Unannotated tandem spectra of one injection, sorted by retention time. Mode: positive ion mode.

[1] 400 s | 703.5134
Ion m/z;Int.
703.5135;100
701.4936;6
700.4454;1
561.4822;1
531.3669;1
429.0811;2
424.2659;1
423.2652;6
371.0912;2
368.2410;4
367.2367;15
361.0183;1
359.0188;2
356.0604;2
355.0592;6
337.2616;2
321.2318;2
299.0495;3
284.9978;1
281.0378;1
225.0266;1
223.0463;3

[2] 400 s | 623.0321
Ion m/z;Int.
623.0322;100
621.4634;10
621.4167;12
620.9120;17
620.4105;22
558.0145;26
541.0082;9
540.0038;79
477.9848;29
475.9896;13
457.9727;5
455.9821;11
415.9644;10
413.9704;11
393.9645;11
351.9501;6
333.9384;4
331.9431;9
289.9304;4
287.9355;4

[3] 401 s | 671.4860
Ion m/z;Int.
671.4871;100
669.4700;45
668.4615;10
575.5002;3
526.3865;2
391.2305;1
389.2252;2
375.2425;6
374.2279;1
373.2244;6
349.2221;2
343.2118;1
341.1973;5
335.2072;2
334.1946;1
333.2335;1
333.1929;6
321.2330;3
320.2221;2
319.2136;7
317.1952;2
170.9904;1

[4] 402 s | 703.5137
Ion m/z;Int.
703.5140;100
701.4959;4
700.4828;1
603.4240;1
531.3600;1
429.0828;1
424.2670;1
423.2650;4
371.0935;1
368.2405;1
367.2383;7
360.0181;1
359.0197;2
357.0599;1
356.0603;1
355.0610;5
337.2655;1
321.2288;1
299.0495;2
284.9966;1
225.0281;1
223.0467;2

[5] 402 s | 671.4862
Ion m/z;Int.
671.4866;100
669.4708;47
668.4671;3
575.5031;1
389.2218;1
376.2444;2
375.2421;5
373.2260;1
349.2238;1
341.1961;1
337.2632;1
335.2093;2
334.1949;1
333.1937;8
321.2309;1
320.2165;2
319.2128;8

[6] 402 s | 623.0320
Ion m/z;Int.
623.0317;100
621.4680;30
620.9097;4
620.4113;6
558.0139;25
541.0092;10
540.0037;82
477.9838;30
475.9898;16
457.9783;6
455.9819;14
415.9658;10
413.9688;9
395.9554;4
393.9635;16
351.9495;6
331.9442;8
289.9329;5

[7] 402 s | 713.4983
Ion m/z;Int.
713.5008;100
711.4799;25
711.1608;12
710.5045;11
710.1685;12
695.4954;16
613.4819;18
600.5064;18
599.5016;39
576.5034;12
575.4993;28
574.4901;13
573.4864;38
418.2599;13
417.2554;54
395.2675;15
394.2581;21
393.2540;85
391.2352;19
359.2097;13
343.2115;11
321.2297;16

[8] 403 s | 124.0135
Ion m/z;Int.
124.0136;78
121.9970;6
111.0016;5
106.0446;16
105.0414;56
105.0162;8
103.0253;43
96.0160;39
95.0192;16
83.0295;5
81.0227;10
80.0186;100
79.0232;13
79.0089;6
78.0028;68
77.0058;24

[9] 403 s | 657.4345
Ion m/z;Int.
657.4340;100
655.4622;2
654.4738;1
641.4774;1
639.4658;1
378.1884;1
377.1851;4
359.2084;1
335.2088;1
322.2371;1
322.1586;3
321.2308;4
321.1563;15
203.0855;1

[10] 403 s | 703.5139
Ion m/z;Int.
703.5129;100
701.4977;6
700.4815;2
603.4581;1
547.3550;1
531.3602;2
429.0826;3
423.2654;3
371.0918;3
367.2356;7
360.0208;1
359.0181;4
357.0569;3
356.0621;3
355.0604;10
341.0072;1
321.2307;1
299.0490;5
284.9974;2
281.0368;2
225.0259;2
223.0467;5

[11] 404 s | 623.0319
Ion m/z;Int.
623.0314;100
621.4707;25
620.4615;3
558.0157;24
541.0082;8
540.0026;72
477.9851;26
475.9903;12
457.9779;5
455.9819;14
415.9644;9
413.9698;9
393.9633;14
353.9454;3
351.9510;4
333.9393;3
331.9429;7
289.9301;5

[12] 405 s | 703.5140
Ion m/z;Int.
703.5155;90
701.4969;45
700.4960;12
561.4854;14
445.1170;12
429.0822;28
372.0912;12
371.0930;43
361.0177;13
360.0198;11
359.0200;49
357.0605;19
356.0608;33
355.0614;100
341.0103;14
300.0464;16
299.0487;50
284.9993;26
281.0352;12
225.0251;12
224.0466;12
223.0457;58

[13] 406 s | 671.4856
Ion m/z;Int.
671.4858;100
669.4711;33
668.5311;2
668.4656;3
576.5063;3
575.5024;12
573.4872;2
571.4724;2
391.2378;3
373.2247;4
361.0192;2
349.2246;7
343.2171;2
335.2102;11
319.2151;4
317.1957;3
313.2608;2
279.1060;2
263.2191;2
149.1108;2
137.0333;2
95.0562;2

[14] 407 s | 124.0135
Ion m/z;Int.
124.0132;95
108.0389;5
106.0452;13
105.0416;45
105.0166;13
104.0292;8
103.0265;47
97.0195;7
96.0165;39
80.0188;100
79.0232;39
79.0090;24
78.0029;77
77.0068;46

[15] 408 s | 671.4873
Ion m/z;Int.
671.4859;100
669.4689;51
668.4538;8
576.5069;4
575.5012;15
573.4816;4
571.4656;3
391.2366;5
377.1523;4
375.2411;5
373.2251;6
358.2350;3
349.2229;6
348.2192;3
341.1973;4
335.2092;12
333.1925;5
321.2322;4
319.2164;4
317.1966;6
263.2205;4
123.0907;4

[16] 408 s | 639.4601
Ion m/z;Int.
639.4595;9
637.4437;8
636.4711;7
345.2206;5
344.2166;24
343.2145;80
331.2131;2
330.2051;4
322.2341;14
321.2312;57
320.2184;17
319.2129;100
317.1969;2
301.2002;7
291.1434;2
265.1645;3
179.1230;2
135.0937;3
86.0650;2

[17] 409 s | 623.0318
Ion m/z;Int.
623.0314;100
621.4550;5
558.0167;27
541.0069;6
540.0029;81
477.9850;25
475.9888;16
457.9791;5
455.9818;13
415.9649;8
413.9685;10
393.9631;18
351.9502;6
331.9426;7
289.9323;4

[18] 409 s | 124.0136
Ion m/z;Int.
124.0134;100
108.0426;7
107.0285;7
106.0466;18
106.0191;9
106.0013;6
105.0411;77
105.0164;42
103.0262;30
97.0214;6
96.0156;42
95.0186;35
83.0291;11
81.0216;13
80.0179;99
79.0226;32
78.0020;74
77.0080;31

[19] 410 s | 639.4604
Ion m/z;Int.
639.4644;3
637.4537;4
636.4789;3
344.2181;18
343.2144;71
322.2352;7
321.2307;32
320.2159;19
319.2133;100
301.2017;9
179.1217;3

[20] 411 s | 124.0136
Ion m/z;Int.
124.0136;100
106.0464;21
106.0006;6
105.0413;58
105.0166;14
104.0331;9
103.0258;39
96.0149;62
95.0270;7
94.9929;6
83.0293;9
81.0227;10
81.0037;8
80.0185;97
79.0221;25
79.0099;16
78.0035;59
77.0065;33

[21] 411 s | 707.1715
Ion m/z;Int.
707.1704;100
705.5084;8
704.5146;5
703.5167;3
611.4642;3
467.3672;5
431.0786;4
373.0879;4
371.0916;3
361.0194;4
359.0208;4
358.0584;3
357.0584;12
356.0623;6
355.0612;10
321.2305;12
301.0507;4
300.0545;3
299.0536;5
284.9968;3
225.0414;3
223.0476;6

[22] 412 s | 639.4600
Ion m/z;Int.
639.4541;4
473.3541;3
344.2183;11
343.2144;43
322.2339;3
321.2312;21
320.2161;22
319.2128;100
301.2013;10

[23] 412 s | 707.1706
Ion m/z;Int.
707.1707;100
705.5189;6
704.5010;3
467.3715;5
431.0812;4
373.0908;4
371.0951;3
361.0154;5
360.0197;3
359.0208;4
358.0583;3
357.0598;10
356.0596;7
355.0610;8
337.2646;3
321.2319;4
301.0470;5
300.0490;4
299.0495;6
284.9969;3
225.0260;3
223.0459;4

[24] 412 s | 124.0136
Ion m/z;Int.
124.0133;100
122.0734;5
111.0052;5
107.0328;5
106.0456;19
105.0418;44
105.0163;22
104.0294;11
103.0266;51
96.0156;36
95.0183;12
83.0295;7
80.0184;81
79.0242;15
79.0079;20
78.0027;64
77.0059;9

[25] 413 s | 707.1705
Ion m/z;Int.
707.1710;100
705.5073;5
704.4964;3
491.3694;6
467.3680;6
431.0819;3
373.0897;4
361.0148;6
359.0224;5
358.0593;3
357.0599;13
356.0599;8
355.0605;9
321.2291;4
301.0460;3
300.0495;4
299.0543;6
286.9944;3
284.9967;3
225.0442;4
224.0471;3
223.0473;6

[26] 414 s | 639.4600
Ion m/z;Int.
639.4528;5
637.4532;7
636.4866;2
344.2206;6
343.2138;34
331.2118;2
330.2039;6
322.2354;3
321.2323;22
320.2170;20
319.2131;100
317.2001;3
301.2035;7

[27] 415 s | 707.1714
Ion m/z;Int.
707.1705;100
705.5178;4
467.3675;4
431.0815;5
373.0891;3
371.0927;3
361.0177;7
360.0200;4
359.0196;4
358.0583;4
357.0594;13
356.0600;9
355.0596;9
301.0476;5
300.0482;3
299.0501;6
286.9965;3
285.9984;2
284.9961;4
225.0418;3
224.0466;3
223.0470;6

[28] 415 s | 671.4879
Ion m/z;Int.
671.4868;100
669.4696;3
668.4615;1
575.5004;2
571.4734;1
392.2410;1
391.2384;3
361.0197;2
360.0199;1
359.0203;3
357.0575;1
355.0611;1
349.2253;2
343.0059;1
341.0062;1
337.2615;1
337.2216;1
336.2113;2
335.2094;10
319.2122;1
239.0799;1
225.0234;1

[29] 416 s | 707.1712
Ion m/z;Int.
707.1713;100
705.5243;6
431.0809;5
373.0902;4
362.0180;3
361.0177;9
360.0204;4
359.0207;5
358.0594;4
357.0593;17
356.0617;10
355.0604;11
301.0476;6
300.0511;4
299.0502;7
286.9951;4
284.9967;5
281.0373;2
225.0413;4
224.0483;3
223.0465;9
73.0148;2

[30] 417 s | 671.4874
Ion m/z;Int.
671.4871;100
669.4688;4
668.4714;1
575.5051;1
571.4756;1
531.3647;1
392.2408;1
391.2394;3
375.2458;1
361.0172;1
360.0215;1
359.0180;1
350.2264;1
349.2254;5
337.2664;1
337.2249;1
336.2132;2
335.2101;9
321.2321;1
319.2187;1
284.9972;1
167.0345;1

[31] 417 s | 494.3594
Ion m/z;Int.
494.3594;100
477.3517;3
476.3484;8
425.2814;4
424.2778;12
411.2654;1
410.2614;3
406.2700;1
371.2331;2
370.2287;7
369.2206;4
368.2134;2
352.2182;1
316.1794;1
288.1457;1
275.1332;1
274.1308;3
260.1135;4
246.0981;2
242.1022;1
217.0884;1
216.0839;6

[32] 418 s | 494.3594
Ion m/z;Int.
494.3591;100
477.3523;3
476.3488;8
425.2815;3
424.2784;11
410.2625;2
406.2672;1
371.2311;2
370.2289;7
369.2197;4
368.2135;2
356.2124;1
330.1940;1
288.1472;1
274.1298;4
261.1169;1
260.1132;4
246.0964;2
242.1021;1
217.0907;1
216.0844;7
95.0572;1

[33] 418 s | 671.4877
Ion m/z;Int.
671.4871;100
669.4693;6
668.4598;1
655.4970;1
575.4933;1
571.3995;1
557.3776;1
531.3627;2
393.2532;1
392.2364;1
391.2395;4
375.2462;1
350.2323;1
349.2256;4
337.2635;2
336.2138;2
335.2095;7
333.1928;1
321.2315;1
319.2119;1
147.0920;1
123.0905;1

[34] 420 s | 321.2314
Ion m/z;Int.
321.2313;36
303.2187;7
279.1796;3
266.1691;8
265.1656;42
193.1400;3
180.1259;12
179.1223;100
149.0728;4
147.0934;2
137.0718;5
135.0565;9
133.0766;3
124.0578;5
123.0545;64
121.0750;4
119.0602;3
109.0373;10
107.0574;3
105.0416;2
95.0574;5
93.0407;3

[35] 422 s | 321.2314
Ion m/z;Int.
321.2308;48
319.1743;7
303.2176;8
266.1682;10
265.1649;60
247.1498;5
235.1200;5
215.1272;4
205.1351;4
193.1400;9
180.1260;8
179.1227;100
167.1249;4
151.0927;5
137.0705;6
135.0556;11
124.0591;12
123.0550;60
109.0745;5
109.0368;15
105.0383;4
95.0566;5

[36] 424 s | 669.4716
Ion m/z;Int.
669.4711;100
667.4531;5
666.5098;4
666.4567;3
575.5020;5
573.4856;2
393.2527;2
391.2362;2
389.2203;4
351.2391;4
350.2205;2
349.2264;9
337.2612;3
335.2114;3
334.1950;5
333.1935;16
321.2298;4
319.2102;3
313.2631;2
261.0970;2
133.0766;2
121.0751;2

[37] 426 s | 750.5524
Ion m/z;Int.
750.5518;100
496.3207;1

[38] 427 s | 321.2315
Ion m/z;Int.
321.2301;33
319.2095;4
303.2274;4
266.1730;6
265.1667;20
205.1450;3
180.1273;12
179.1225;100
165.1049;3
159.0896;3
150.0770;3
146.0810;3
135.0938;3
135.0566;4
133.0743;3
124.0570;6
123.0543;38
122.0688;4
109.0427;3
107.0594;3
105.0430;8
86.0660;3

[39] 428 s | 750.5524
Ion m/z;Int.
750.5522;100
496.3172;1

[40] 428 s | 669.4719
Ion m/z;Int.
669.4715;100
667.4584;5
666.4666;2
650.5072;3
583.3995;1
575.5001;4
573.4727;1
391.2351;3
390.2264;3
389.2223;7
373.2321;1
349.2227;1
337.2618;2
335.2072;2
334.1928;3
333.1928;21
313.2593;2
311.2836;1
137.1050;2
132.0780;1
109.0754;2
105.0427;2

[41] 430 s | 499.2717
Ion m/z;Int.
499.2712;100
497.3735;18
497.2707;7
497.1944;5
496.3777;6
457.3546;7
409.3211;7
408.3229;16
391.2993;7
338.2697;7
311.1024;7
207.0836;8
197.0579;9
181.0637;8
170.9907;9
141.0666;6
120.9866;9
109.0722;6
83.0540;6

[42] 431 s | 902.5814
Ion m/z;Int.
902.5793;3
819.5416;3
818.5361;6
601.5096;10
600.5064;45
599.5035;100
305.9688;3
304.0663;5
286.0548;4
263.2225;3
220.0202;8
188.0708;4
184.0525;3

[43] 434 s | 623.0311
Ion m/z;Int.
623.0313;100
558.0144;23
541.0048;9
540.0028;74
477.9839;29
475.9919;13
457.9760;5
455.9818;14
415.9644;12
413.9722;10
393.9635;16
351.9542;4
331.9451;8
289.9298;5

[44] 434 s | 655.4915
Ion m/z;Int.
655.4921;100
653.4746;2
375.2417;2
337.2623;2
320.2127;1
319.2127;3
303.2214;2
301.2029;1
282.2685;1

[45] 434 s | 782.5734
Ion m/z;Int.
782.5712;8
185.0565;6
184.0534;100

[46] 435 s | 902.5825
Ion m/z;Int.
902.5886;3
900.6273;2
866.5610;3
818.5360;4
601.5116;10
600.5065;46
599.5034;100
305.9688;4
304.0695;7
286.0530;3
268.0446;3
263.2231;5
220.0208;6
206.0846;3
188.0724;5
184.0522;4
123.0914;2

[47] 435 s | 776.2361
Ion m/z;Int.
445.1130;11
430.0833;11
429.0820;26
373.0842;9
372.0953;16
371.0928;35
361.0178;8
360.0181;13
359.0205;32
357.0593;25
356.0607;36
355.0597;100
341.0068;11
300.0504;11
299.0501;41
297.0690;10
284.9980;21
281.0378;12
225.0272;10
223.0465;35
184.0534;34
167.0341;7

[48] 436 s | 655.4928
Ion m/z;Int.
655.4921;100
653.4749;18
652.4634;2
638.6117;2
375.2414;5
359.2465;1
338.2655;1
337.2628;5
335.2482;1
320.2150;1
319.2134;7
305.2338;1
304.2216;2
303.2196;11
301.2004;1
300.2773;2
282.2669;2
264.2527;1
179.1217;2
109.0723;1
105.0421;1
95.0553;1

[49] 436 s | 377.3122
Ion m/z;Int.
377.3100;63
293.2141;18
253.1796;49
252.1719;100
251.1639;57
237.1479;46
225.1467;34
211.1299;35
209.1150;22
199.1299;41
197.1135;30
195.0970;20
185.1136;21
183.0961;50
157.0784;54
155.0621;24
143.0627;26
109.0739;23
107.0591;19
83.0556;19
81.0387;23
69.0372;35

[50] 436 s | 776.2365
Ion m/z;Int.
445.1147;9
430.0828;11
429.0815;21
373.0862;8
372.0923;13
371.0927;32
361.0172;8
360.0190;11
359.0198;35
357.0587;19
356.0617;38
355.0605;100
341.0101;11
300.0503;12
299.0497;44
297.0696;9
284.9971;19
281.0372;10
225.0275;10
223.0464;29
184.0531;23
149.0217;8

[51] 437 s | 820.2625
Ion m/z;Int.
818.5880;11
817.6099;17
655.4906;17
430.0811;11
429.0829;33
415.0315;13
373.0867;12
371.0933;39
360.0213;16
359.0192;43
357.0589;15
356.0605;38
355.0609;100
300.0467;13
299.0493;57
284.9964;12
281.0368;17
239.0775;11
225.0270;12
223.0459;28
149.0219;16
62.0272;11

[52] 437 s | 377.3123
Ion m/z;Int.
377.3110;33
293.2126;18
253.1793;42
252.1713;100
251.1640;55
237.1483;29
225.1460;21
223.1305;17
213.1453;18
211.1299;44
199.1297;19
197.1144;18
185.1101;17
183.0973;38
169.0809;15
157.0786;39
155.0626;18
109.0737;17
95.0561;15
83.0554;26
81.0390;24
69.0376;33

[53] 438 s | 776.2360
Ion m/z;Int.
445.1166;8
430.0847;10
429.0810;23
373.0860;10
372.0935;14
371.0929;35
360.0210;11
359.0197;38
357.0587;22
356.0618;37
355.0605;100
341.0077;9
300.0508;11
299.0490;43
297.0702;10
284.9966;20
281.0381;13
225.0260;11
223.0466;32
184.0532;13
167.0340;7
149.0217;7

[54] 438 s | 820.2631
Ion m/z;Int.
817.5768;12
445.1163;12
430.0829;18
429.0817;27
415.0298;15
371.0943;29
361.0214;16
360.0182;14
359.0209;49
357.0569;27
356.0591;38
355.0616;100
341.0065;13
301.0481;12
300.0497;20
299.0486;53
284.9964;16
281.0390;12
239.0779;14
223.0459;36
167.0346;16
62.0278;18

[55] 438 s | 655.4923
Ion m/z;Int.
655.4872;21
653.4750;100
373.2255;3
333.2300;3
317.1977;6

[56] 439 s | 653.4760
Ion m/z;Int.
653.4755;100
651.4638;1
650.4932;1
638.6069;1
374.2330;1
373.2247;4
343.2144;3
337.2616;2
335.2496;1
334.2340;1
333.2290;4
319.2132;1
318.2003;2
317.1973;8
282.2668;2
264.2549;1

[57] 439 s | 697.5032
Ion m/z;Int.
697.5031;11
695.4719;3
599.5034;5
598.4915;4
597.4870;5
575.5025;2
379.2646;4
378.2614;24
377.2579;100
344.2176;23
343.2147;89
322.2314;2
321.2317;3

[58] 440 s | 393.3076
Ion m/z;Int.
393.3066;65
391.2058;4
269.1708;31
268.1675;100
267.1590;6
253.1458;17
251.1656;4
249.1464;5
241.1418;5
227.1236;8
224.1379;8
214.1176;5
211.1288;4
199.0903;6
197.1130;6
195.0968;4
173.0728;6
171.0976;4
157.0764;9
107.0594;5
105.0416;9
83.0535;4

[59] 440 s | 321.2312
Ion m/z;Int.
321.2319;32
319.1615;4
303.2209;4
279.1866;3
266.1689;3
265.1667;30
193.1437;3
180.1266;9
179.1223;100
165.1062;3
137.0693;6
136.0555;3
135.0921;3
135.0563;8
124.0570;3
123.0550;42
121.0747;5
109.0719;4
109.0368;15
107.0583;3
105.0447;3
95.0562;5

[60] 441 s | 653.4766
Ion m/z;Int.
653.4761;100
651.4927;1
651.4760;1
650.5272;1
638.6055;2
374.2324;2
373.2250;9
357.2308;4
344.2158;4
343.2140;10
337.2633;3
335.2448;4
334.2320;3
333.2292;13
319.2130;3
318.2032;5
317.1971;18
310.3013;1
299.2917;1
283.2705;1
282.2651;5
264.2551;2

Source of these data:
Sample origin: Clitocybe fragrans
Acquired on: impact HD
Setting: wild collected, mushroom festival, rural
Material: mushroom fruiting body tissue
Extract: methanol
Dataset: Mount Pisgah Mushrooms 2019 Samples
